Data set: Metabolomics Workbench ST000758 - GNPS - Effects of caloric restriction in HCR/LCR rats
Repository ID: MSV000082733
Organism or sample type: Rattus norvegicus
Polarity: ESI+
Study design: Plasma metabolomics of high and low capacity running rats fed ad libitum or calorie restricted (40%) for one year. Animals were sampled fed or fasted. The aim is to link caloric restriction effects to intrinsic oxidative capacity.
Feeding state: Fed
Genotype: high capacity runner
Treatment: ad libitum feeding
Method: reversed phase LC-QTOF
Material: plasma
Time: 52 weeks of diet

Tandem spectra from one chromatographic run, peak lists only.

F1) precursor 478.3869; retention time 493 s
88.114; 100 | 418.823; 5 | 427.828; 24 | 436.833; 7 |
448.353; 3 | 461.282; 5 | 478.386; 61

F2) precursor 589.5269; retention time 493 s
59.063; 34 | 221.117; 3 | 233.228; 1 | 369.352; 3 |
370.356; 1 | 572.467; 1 | 589.526; 100

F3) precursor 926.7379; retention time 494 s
184.073; 1 | 549.484; 4 | 573.489; 2 | 575.499; 6 |
577.518; 2 | 589.482; 3 | 597.484; 2 | 599.507; 2 |
611.462; 4 | 627.457; 2 | 629.474; 2 | 635.464; 3 |
753.601; 1 | 767.579; 2 | 873.694; 16 | 891.699; 20 |
909.714; 8 | 926.734; 100

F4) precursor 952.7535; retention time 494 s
307.205; 2 | 313.274; 1 | 575.500; 44 | 577.512; 2 |
601.516; 3 | 615.495; 2 | 623.501; 1 | 635.457; 2 |
637.484; 4 | 661.475; 7 | 769.597; 2 | 793.591; 3 |
807.660; 1 | 819.653; 2 | 899.702; 32 | 917.719; 30 |
935.720; 7 | 952.749; 100

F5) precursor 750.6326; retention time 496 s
147.118; 2 | 161.133; 3 | 243.207; 2 | 301.217; 4 |
369.350; 20 | 383.365; 8 | 395.366; 3 | 397.381; 100 |
451.341; 3 | 477.356; 7 | 565.455; 5 | 577.527; 2 |
697.585; 13 | 715.595; 7 | 733.570; 4

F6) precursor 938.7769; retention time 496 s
149.025; 12 | 279.159; 6 | 391.284; 100 | 419.356; 19 |
475.415; 31 | 531.464; 4 | 548.505; 56 | 575.497; 15 |
577.520; 9 | 611.459; 4 | 885.696; 9 | 903.665; 7 |
903.699; 11 | 903.727; 10 | 920.701; 4 | 921.677; 4 |
921.712; 9 | 921.757; 7

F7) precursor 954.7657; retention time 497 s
515.374; 3 | 565.426; 2 | 575.501; 23 | 576.505; 4 |
577.512; 7 | 601.518; 4 | 621.487; 3 | 637.486; 3 |
639.493; 4 | 645.485; 3 | 663.497; 11 | 771.619; 2 |
809.657; 4 | 821.663; 5 | 901.722; 46 | 919.731; 33 |
937.752; 3 | 954.765; 100

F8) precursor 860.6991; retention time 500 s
184.071; 1 | 223.130; 2 | 559.394; 5 | 561.411; 29 |
563.430; 3 | 577.516; 6 | 579.532; 1 | 587.423; 6 |
587.464; 1 | 603.530; 14 | 773.612; 1 | 802.664; 4 |
825.652; 5 | 825.699; 1 | 842.679; 1 | 843.665; 5 |
843.701; 2 | 860.687; 100

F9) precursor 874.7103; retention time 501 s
184.074; 1 | 293.211; 8 | 547.468; 25 | 549.475; 1 |
575.426; 3 | 575.502; 2 | 577.442; 25 | 601.437; 4 |
603.459; 7 | 605.473; 2 | 629.473; 37 | 631.491; 1 |
815.588; 1 | 816.702; 6 | 821.661; 1 | 839.666; 6 |
857.681; 10 | 874.703; 100

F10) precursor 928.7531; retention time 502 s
489.354; 2 | 491.372; 2 | 531.400; 2 | 575.500; 3 |
577.513; 16 | 589.479; 2 | 599.498; 10 | 601.513; 3 |
611.463; 6 | 613.478; 16 | 615.493; 3 | 637.475; 4 |
769.592; 8 | 793.627; 3 | 875.704; 18 | 893.714; 35 |
911.727; 6 | 928.751; 100

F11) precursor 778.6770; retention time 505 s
265.254; 2 | 369.349; 11 | 370.351; 3 | 371.355; 2 |
477.355; 5 | 479.370; 100 | 481.389; 5 | 491.367; 4 |
505.385; 94 | 551.499; 6 | 577.514; 20 | 603.530; 21 |
701.547; 2 | 718.566; 6 | 743.612; 9 | 761.624; 38

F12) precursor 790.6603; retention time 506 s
88.113; 10 | 184.074; 2 | 339.288; 1 | 369.346; 1 |
489.346; 1 | 491.373; 11 | 493.392; 1 | 503.366; 1 |
517.384; 28 | 551.495; 1 | 577.518; 9 | 579.543; 1 |
603.523; 1 | 771.154; 1 | 773.619; 29 | 790.659; 100

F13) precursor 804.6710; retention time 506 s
102.128; 3 | 184.074; 2 | 313.272; 2 | 339.288; 2 |
369.351; 2 | 375.180; 1 | 414.272; 2 | 503.371; 2 |
505.386; 44 | 507.404; 2 | 531.402; 46 | 577.515; 21 |
578.514; 2 | 579.519; 2 | 603.527; 6 | 769.630; 3 |
787.638; 50 | 804.670; 100

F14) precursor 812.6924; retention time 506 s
184.072; 3 | 264.267; 20 | 282.280; 3 | 369.347; 2 |
479.371; 2 | 602.611; 3 | 614.618; 11 | 616.639; 3 |
632.628; 42 | 650.636; 5 | 794.680; 100 | 812.689; 58

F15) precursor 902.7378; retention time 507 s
507.399; 2 | 531.409; 2 | 573.484; 6 | 574.489; 2 |
575.496; 12 | 587.467; 4 | 589.475; 2 | 605.467; 3 |
611.464; 9 | 629.472; 4 | 631.482; 3 | 745.606; 2 |
767.609; 2 | 815.693; 4 | 849.686; 6 | 867.695; 18 |
885.708; 6 | 902.735; 100

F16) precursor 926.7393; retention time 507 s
293.210; 6 | 549.487; 2 | 573.483; 3 | 575.501; 17 |
577.519; 3 | 599.499; 20 | 611.468; 3 | 627.458; 5 |
629.474; 45 | 631.489; 3 | 635.462; 6 | 637.480; 1 |
653.473; 2 | 741.568; 1 | 873.699; 4 | 891.704; 18 |
909.710; 14 | 926.733; 100

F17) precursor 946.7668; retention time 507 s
59.063; 1 | 575.500; 2 | 577.516; 12 | 578.521; 2 |
601.514; 3 | 603.531; 2 | 613.487; 1 | 615.496; 1 |
629.483; 3 | 647.486; 2 | 649.501; 1 | 655.497; 1 |
811.650; 1 | 893.724; 5 | 911.721; 14 | 929.728; 2 |
933.711; 1 | 946.769; 100

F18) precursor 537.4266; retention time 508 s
81.072; 3 | 135.116; 2 | 147.118; 4 | 161.135; 5 |
175.146; 4 | 215.179; 3 | 233.220; 4 | 259.241; 4 |
261.252; 3 | 368.162; 3 | 369.351; 100 | 537.431; 17

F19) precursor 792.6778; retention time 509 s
88.114; 10 | 265.251; 1 | 369.350; 1 | 491.375; 1 |
493.386; 38 | 495.400; 1 | 519.399; 11 | 575.503; 1 |
577.516; 4 | 603.528; 14 | 775.636; 4 | 790.139; 1 |
792.671; 100

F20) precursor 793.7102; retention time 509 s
88.113; 36 | 89.115; 3 | 155.105; 3 | 369.349; 3 |
491.353; 3 | 493.385; 67 | 494.388; 100 | 495.403; 5 |
496.411; 3 | 519.399; 20 | 520.404; 28 | 576.500; 4 |
577.507; 3 | 578.519; 6 | 603.533; 13 | 604.533; 44 |
758.630; 3 | 776.637; 18

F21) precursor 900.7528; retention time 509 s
291.195; 6 | 293.211; 26 | 523.465; 3 | 547.465; 9 |
549.486; 12 | 573.484; 66 | 575.499; 48 | 585.447; 4 |
601.440; 12 | 601.513; 4 | 603.458; 53 | 605.474; 63 |
609.446; 6 | 627.455; 100 | 629.473; 58 | 865.680; 35 |
883.693; 61 | 897.843; 5

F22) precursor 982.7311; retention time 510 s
575.496; 14 | 577.511; 9 | 601.515; 13 | 603.528; 19 |
604.531; 8 | 605.538; 12 | 621.485; 17 | 647.498; 14 |
665.504; 20 | 835.666; 7 | 847.667; 12 | 895.698; 9 |
922.646; 9 | 922.718; 15 | 929.748; 100 | 947.693; 18 |
947.740; 75 | 965.760; 8

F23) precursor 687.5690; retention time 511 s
147.117; 2 | 161.132; 3 | 243.211; 2 | 259.240; 2 |
301.217; 5 | 319.226; 17 | 369.350; 80 | 370.359; 2 |
517.478; 2 | 669.554; 7 | 687.563; 100

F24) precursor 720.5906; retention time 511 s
147.117; 2 | 161.132; 3 | 243.210; 2 | 299.198; 2 |
317.210; 8 | 335.219; 4 | 367.335; 2 | 369.350; 100 |
370.354; 3 | 579.530; 3 | 685.549; 30 | 703.565; 9 |
720.582; 50

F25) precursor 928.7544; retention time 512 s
491.370; 2 | 531.402; 2 | 575.499; 7 | 577.511; 6 |
589.483; 2 | 599.499; 6 | 600.506; 2 | 601.511; 9 |
611.463; 5 | 613.475; 6 | 629.469; 3 | 630.474; 4 |
631.481; 6 | 637.474; 6 | 875.704; 16 | 893.714; 24 |
911.724; 9 | 928.751; 100

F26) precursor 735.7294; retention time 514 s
88.113; 25 | 147.119; 4 | 184.071; 7 | 317.212; 5 |
332.197; 5 | 369.350; 43 | 370.353; 65 | 381.347; 14 |
382.353; 8 | 383.364; 6 | 384.367; 10 | 630.613; 17 |
648.630; 9 | 700.536; 3 | 700.563; 6 | 700.598; 7 |
718.546; 22 | 735.727; 100

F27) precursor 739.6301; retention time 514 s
59.063; 9 | 135.116; 1 | 147.116; 1 | 157.120; 1 |
161.133; 1 | 175.150; 1 | 244.210; 1 | 259.241; 1 |
287.273; 1 | 336.229; 1 | 369.351; 17 | 370.354; 26 |
371.183; 1 | 580.526; 1 | 606.550; 1 | 704.563; 1 |
737.240; 1 | 739.627; 100

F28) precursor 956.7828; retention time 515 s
505.384; 3 | 517.385; 4 | 577.514; 24 | 578.516; 5 |
579.523; 4 | 603.530; 5 | 639.490; 5 | 647.497; 4 |
665.508; 11 | 771.613; 4 | 773.620; 4 | 811.678; 3 |
823.672; 5 | 863.702; 2 | 903.733; 43 | 921.743; 29 |
939.728; 4 | 956.776; 100

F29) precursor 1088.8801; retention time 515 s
277.212; 3 | 295.226; 11 | 369.351; 86 | 663.567; 16 |
698.602; 100 | 1028.730; 4

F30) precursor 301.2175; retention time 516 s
129.071; 5 | 131.084; 6 | 143.084; 5 | 145.063; 4 |
159.123; 4 | 169.100; 6 | 180.979; 15 | 185.133; 6 |
199.114; 10 | 217.156; 5 | 231.132; 5 | 245.143; 5 |
255.222; 6 | 265.192; 7 | 283.199; 24 | 284.182; 19 |
284.294; 20 | 301.217; 100

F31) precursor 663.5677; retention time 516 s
135.118; 2 | 147.117; 3 | 161.132; 3 | 175.147; 3 |
229.196; 2 | 233.225; 4 | 243.212; 3 | 257.226; 2 |
259.245; 2 | 277.217; 7 | 295.225; 14 | 367.337; 3 |
369.351; 98 | 477.444; 6 | 495.263; 5 | 607.385; 4 |
645.563; 4 | 663.563; 100

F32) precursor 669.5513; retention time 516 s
133.100; 3 | 149.131; 2 | 161.130; 3 | 257.222; 2 |
279.090; 4 | 282.280; 5 | 283.289; 6 | 300.301; 2 |
301.214; 4 | 301.292; 5 | 340.283; 2 | 340.305; 3 |
369.350; 54 | 370.350; 6 | 633.636; 7 | 634.577; 16 |
651.642; 53 | 669.557; 100

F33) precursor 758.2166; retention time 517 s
147.066; 1 | 184.073; 2 | 207.031; 1 | 221.084; 3 |
225.043; 1 | 281.051; 14 | 295.103; 1 | 299.061; 3 |
326.970; 1 | 341.018; 6 | 355.069; 6 | 359.030; 1 |
415.034; 6 | 429.087; 9 | 445.115; 1 | 503.106; 14 |
563.065; 1 | 758.216; 100

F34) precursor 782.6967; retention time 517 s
88.114; 31 | 102.129; 100 | 184.073; 91 | 369.351; 73 |
371.360; 14 | 480.343; 14 | 483.399; 20 | 509.377; 24 |
579.529; 44 | 599.475; 17 | 605.544; 15 | 607.544; 14 |
691.507; 14 | 722.595; 14 | 747.585; 17 | 747.633; 18 |
764.621; 25 | 765.655; 15

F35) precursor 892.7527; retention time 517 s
277.215; 3 | 369.346; 2 | 477.359; 1 | 491.368; 4 |
493.390; 2 | 563.502; 17 | 575.462; 11 | 589.473; 4 |
595.433; 2 | 601.480; 8 | 603.483; 2 | 615.495; 16 |
733.592; 19 | 833.582; 1 | 839.714; 3 | 857.717; 27 |
875.697; 11 | 892.749; 100

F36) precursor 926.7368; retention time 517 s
293.210; 2 | 549.486; 2 | 573.480; 1 | 575.501; 17 |
577.511; 1 | 599.499; 5 | 601.515; 5 | 605.471; 9 |
611.464; 2 | 627.456; 7 | 629.474; 10 | 631.480; 1 |
635.464; 5 | 653.471; 7 | 873.691; 2 | 891.699; 20 |
909.711; 10 | 926.734; 100

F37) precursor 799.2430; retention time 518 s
59.063; 8 | 149.024; 11 | 150.026; 2 | 167.035; 3 |
168.037; 2 | 184.073; 1 | 261.150; 1 | 279.155; 4 |
280.162; 2 | 369.350; 2 | 391.283; 29 | 392.285; 29 |
521.450; 2 | 543.393; 1 | 605.539; 1 | 606.549; 2 |
702.530; 2 | 799.243; 100

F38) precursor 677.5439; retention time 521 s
147.117; 9 | 161.135; 3 | 189.163; 7 | 243.209; 6 |
259.243; 5 | 282.277; 5 | 291.197; 8 | 295.231; 7 |
309.204; 7 | 309.238; 5 | 369.351; 100 | 383.363; 42 |
383.379; 6 | 579.540; 5 | 650.630; 17 | 659.522; 26 |
675.397; 5 | 677.538; 30

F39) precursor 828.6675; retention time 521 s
184.073; 20 | 217.124; 6 | 339.290; 10 | 369.356; 9 |
370.359; 5 | 489.353; 5 | 495.398; 4 | 529.381; 21 |
529.400; 4 | 531.393; 6 | 551.494; 6 | 555.404; 44 |
555.433; 3 | 577.513; 86 | 603.524; 6 | 793.640; 8 |
811.635; 100 | 825.942; 7

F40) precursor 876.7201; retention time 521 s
293.209; 9 | 369.354; 1 | 523.467; 1 | 549.484; 25 |
577.441; 12 | 577.503; 1 | 596.471; 1 | 601.518; 1 |
603.456; 27 | 603.542; 1 | 605.472; 23 | 631.487; 18 |
841.683; 5 | 858.681; 1 | 859.695; 10 | 876.717; 100

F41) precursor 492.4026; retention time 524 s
102.128; 100 | 251.042; 8 | 307.117; 2 | 363.162; 18 |
419.234; 14 | 475.262; 3 | 475.295; 15 | 475.311; 4 |
492.402; 36

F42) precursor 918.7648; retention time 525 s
489.357; 14 | 575.499; 40 | 577.516; 24 | 589.515; 54 |
601.485; 28 | 603.493; 35 | 605.465; 19 | 613.483; 69 |
615.493; 25 | 619.461; 13 | 629.469; 24 | 645.469; 12 |
759.605; 33 | 831.708; 16 | 865.726; 18 | 883.727; 100 |
901.703; 35 | 901.741; 16

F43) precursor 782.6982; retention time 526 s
60.083; 1 | 88.113; 1 | 102.129; 25 | 103.133; 1 |
184.073; 5 | 369.350; 2 | 370.351; 1 | 397.380; 3 |
480.370; 1 | 483.386; 1 | 509.382; 1 | 579.529; 1 |
747.624; 1 | 765.658; 1 | 780.146; 1 | 780.180; 1 |
780.221; 1 | 782.691; 100

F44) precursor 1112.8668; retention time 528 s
243.210; 2 | 301.218; 4 | 319.228; 4 | 337.238; 5 |
369.349; 100 | 370.353; 4 | 669.564; 2 | 687.566; 11 |
705.564; 3 | 705.591; 3 | 722.601; 91 | 808.553; 3 |
808.577; 4 | 1112.865; 43

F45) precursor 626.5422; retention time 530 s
161.132; 2 | 241.179; 10 | 313.271; 2 | 369.352; 100 |
591.574; 3 | 609.520; 12 | 609.574; 4 | 626.540; 27

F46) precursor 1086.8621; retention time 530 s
293.211; 15 | 311.221; 21 | 369.351; 100 | 391.282; 5 |
679.561; 32 | 696.586; 60 | 1086.857; 42

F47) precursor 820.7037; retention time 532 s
88.113; 3 | 184.070; 1 | 369.350; 5 | 493.387; 14 |
519.403; 3 | 521.415; 14 | 533.429; 2 | 547.414; 2 |
547.434; 5 | 575.469; 2 | 577.506; 3 | 631.526; 2 |
631.562; 8 | 743.573; 1 | 785.667; 2 | 803.643; 2 |
803.673; 8 | 820.695; 100

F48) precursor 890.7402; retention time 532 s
293.211; 27 | 369.351; 9 | 563.502; 74 | 573.487; 5 |
575.492; 7 | 577.462; 5 | 577.515; 9 | 591.458; 64 |
599.486; 7 | 603.458; 9 | 605.474; 28 | 617.474; 42 |
619.486; 6 | 631.488; 76 | 837.722; 5 | 855.724; 100 |
872.758; 6 | 873.712; 38

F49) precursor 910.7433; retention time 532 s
283.205; 3 | 547.469; 3 | 549.487; 2 | 573.483; 17 |
575.501; 59 | 593.453; 2 | 595.471; 6 | 599.498; 3 |
601.514; 3 | 613.478; 5 | 619.470; 7 | 621.483; 3 |
647.498; 2 | 857.700; 2 | 875.706; 89 | 892.728; 3 |
893.707; 12 | 910.738; 100

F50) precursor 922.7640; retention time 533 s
369.353; 1 | 467.373; 2 | 479.370; 1 | 493.382; 3 |
505.385; 5 | 523.399; 2 | 531.401; 5 | 561.484; 7 |
577.514; 11 | 587.498; 2 | 589.478; 1 | 623.479; 2 |
631.484; 1 | 869.709; 3 | 887.712; 12 | 905.697; 2 |
919.808; 1 | 922.761; 100

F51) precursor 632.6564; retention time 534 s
252.267; 9 | 264.268; 100 | 282.278; 19 | 368.388; 4 |
369.349; 4 | 370.353; 10 | 602.616; 3 | 602.639; 3 |
614.619; 18

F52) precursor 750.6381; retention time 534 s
88.113; 3 | 147.117; 3 | 161.132; 3 | 175.148; 2 |
301.215; 4 | 319.226; 8 | 369.348; 13 | 370.352; 3 |
383.366; 3 | 397.381; 100 | 633.629; 5 | 697.581; 2 |
715.596; 16 | 733.513; 3 | 733.605; 3 | 750.631; 64

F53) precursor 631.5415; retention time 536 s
133.101; 2 | 135.116; 2 | 147.119; 2 | 161.134; 3 |
203.175; 2 | 229.199; 4 | 243.207; 7 | 247.246; 3 |
263.197; 10 | 275.202; 4 | 293.212; 22 | 367.332; 5 |
369.351; 100 | 629.460; 4 | 631.548; 58

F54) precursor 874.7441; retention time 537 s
261.219; 2 | 559.466; 5 | 561.483; 9 | 563.498; 2 |
597.485; 12 | 599.498; 5 | 787.604; 3 | 821.690; 6 |
839.706; 100 | 857.697; 3 | 874.737; 64

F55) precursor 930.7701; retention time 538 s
293.210; 7 | 575.497; 6 | 577.514; 20 | 579.522; 2 |
601.511; 2 | 603.529; 20 | 613.476; 4 | 629.475; 1 |
631.489; 56 | 633.504; 3 | 639.493; 6 | 657.504; 5 |
743.615; 1 | 745.592; 2 | 877.719; 6 | 895.729; 18 |
913.738; 11 | 930.767; 100

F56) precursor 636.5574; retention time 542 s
161.096; 28 | 203.107; 21 | 259.171; 13 | 261.149; 11 |
275.164; 12 | 276.173; 19 | 369.356; 28 | 370.355; 26 |
473.389; 15 | 473.398; 36 | 529.457; 100 | 545.449; 31 |
546.452; 7 | 546.471; 11 | 601.593; 24 | 618.608; 15 |
619.586; 10 | 619.622; 8

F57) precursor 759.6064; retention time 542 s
59.064; 14 | 125.001; 4 | 184.073; 100 | 185.079; 13 |
281.056; 6 | 282.042; 8 | 341.014; 10 | 342.013; 5 |
369.353; 10 | 370.356; 5 | 415.033; 8 | 429.090; 8 |
503.109; 6 | 504.112; 14 | 757.158; 6

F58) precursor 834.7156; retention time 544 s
277.215; 8 | 281.049; 2 | 355.065; 4 | 356.070; 2 |
357.069; 4 | 521.457; 3 | 523.469; 28 | 535.425; 5 |
537.442; 2 | 547.471; 2 | 561.447; 37 | 563.464; 4 |
575.495; 3 | 577.516; 5 | 589.480; 30 | 817.683; 100 |
834.710; 75

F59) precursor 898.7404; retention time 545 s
184.072; 2 | 277.214; 2 | 537.486; 4 | 561.486; 8 |
563.500; 14 | 577.514; 4 | 581.452; 2 | 583.463; 2 |
587.497; 8 | 599.480; 5 | 601.486; 10 | 613.478; 10 |
621.484; 5 | 811.598; 3 | 863.703; 41 | 880.743; 3 |
881.728; 53 | 898.737; 100

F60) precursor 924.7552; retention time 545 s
297.224; 3 | 313.276; 1 | 493.390; 1 | 561.482; 2 |
563.500; 5 | 575.501; 19 | 577.512; 2 | 579.529; 2 |
587.500; 4 | 589.516; 8 | 609.481; 6 | 633.487; 8 |
651.469; 1 | 871.701; 2 | 889.720; 65 | 906.745; 2 |
907.710; 7 | 924.750; 100

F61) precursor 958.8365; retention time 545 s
88.114; 13 | 369.351; 2 | 531.403; 1 | 577.513; 7 |
578.518; 2 | 579.523; 2 | 603.527; 2 | 605.543; 2 |
613.480; 2 | 629.548; 3 | 641.511; 4 | 643.525; 1 |
659.511; 1 | 667.524; 4 | 905.750; 5 | 923.758; 13 |
941.723; 6 | 958.825; 100

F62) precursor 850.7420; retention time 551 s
261.222; 6 | 369.352; 14 | 537.484; 27 | 539.496; 4 |
551.467; 9 | 559.469; 22 | 563.499; 5 | 573.481; 13 |
575.486; 5 | 577.475; 14 | 577.507; 6 | 591.489; 6 |
763.601; 9 | 790.524; 6 | 790.563; 13 | 797.701; 8 |
815.704; 100 | 833.708; 33

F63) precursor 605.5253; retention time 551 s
105.070; 1 | 135.117; 2 | 161.128; 3 | 201.162; 1 |
205.199; 2 | 207.130; 1 | 215.181; 3 | 233.239; 2 |
237.184; 4 | 243.204; 1 | 303.238; 3 | 317.244; 3 |
343.268; 3 | 367.339; 3 | 369.351; 38 | 467.390; 2 |
587.446; 8 | 605.533; 100

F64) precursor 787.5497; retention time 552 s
102.130; 10 | 161.130; 2 | 175.147; 2 | 184.073; 35 |
185.077; 3 | 341.180; 54 | 359.189; 100 | 369.349; 17 |
377.199; 10 | 419.192; 3 | 419.211; 3 | 490.401; 6 |
600.518; 5 | 727.522; 4 | 785.046; 3

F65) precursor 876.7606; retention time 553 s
261.220; 6 | 369.351; 4 | 559.468; 10 | 563.499; 20 |
571.466; 2 | 573.482; 5 | 585.482; 8 | 599.500; 13 |
603.466; 3 | 617.501; 3 | 823.709; 7 | 841.719; 100 |
859.717; 8 | 876.753; 67

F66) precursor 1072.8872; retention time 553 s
149.022; 4 | 279.162; 3 | 279.231; 5 | 367.334; 45 |
369.349; 100 | 383.327; 3 | 391.283; 23 | 647.574; 36 |
664.597; 6 | 682.611; 19 | 1055.876; 3 | 1072.876; 87

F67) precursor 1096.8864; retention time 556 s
303.232; 7 | 367.335; 8 | 369.351; 100 | 391.282; 10 |
671.572; 51 | 688.598; 3 | 706.607; 38 | 1096.882; 28

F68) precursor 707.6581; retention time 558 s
135.117; 2 | 147.117; 3 | 161.133; 4 | 175.148; 2 |
243.211; 3 | 303.231; 5 | 304.234; 4 | 367.335; 5 |
368.338; 7 | 369.350; 78 | 370.354; 100 | 672.574; 28 |
689.600; 2

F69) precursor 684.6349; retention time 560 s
147.118; 2 | 279.231; 2 | 280.234; 3 | 367.334; 10 |
368.338; 24 | 369.348; 60 | 370.354; 100 | 371.357; 69 |
649.578; 48

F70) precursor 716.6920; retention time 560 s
59.063; 23 | 88.113; 3 | 161.134; 1 | 301.222; 2 |
317.207; 2 | 317.227; 2 | 319.221; 2 | 319.229; 1 |
369.353; 7 | 370.360; 5 | 371.358; 3 | 381.348; 11 |
383.364; 9 | 397.376; 2 | 627.282; 2 | 637.092; 1 |
699.563; 22 | 716.684; 100

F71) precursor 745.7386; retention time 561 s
59.063; 39 | 88.114; 86 | 383.367; 6 | 384.367; 8 |
687.568; 12 | 710.604; 5 | 745.741; 100

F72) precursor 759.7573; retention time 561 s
102.129; 68 | 184.074; 100 | 185.076; 14 | 219.167; 3 |
281.046; 3 | 337.244; 3 | 699.546; 8 | 699.576; 5 |
757.128; 6 | 759.749; 67

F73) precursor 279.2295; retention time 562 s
88.114; 9 | 98.976; 100 | 116.988; 9 | 121.026; 3 |
128.064; 2 | 149.024; 35 | 158.997; 56 | 159.032; 38 |
171.039; 5 | 173.049; 3 | 177.008; 13 | 177.042; 11 |
201.047; 30 | 219.019; 6 | 219.058; 19 | 219.094; 7 |
237.063; 4 | 279.230; 13

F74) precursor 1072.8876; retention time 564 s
279.231; 5 | 295.226; 13 | 296.229; 9 | 367.334; 42 |
369.351; 100 | 370.355; 18 | 371.358; 5 | 391.286; 11 |
647.571; 48 | 663.566; 8 | 664.573; 25 | 665.573; 23 |
681.597; 6 | 682.607; 22 | 971.829; 3 | 1072.874; 95
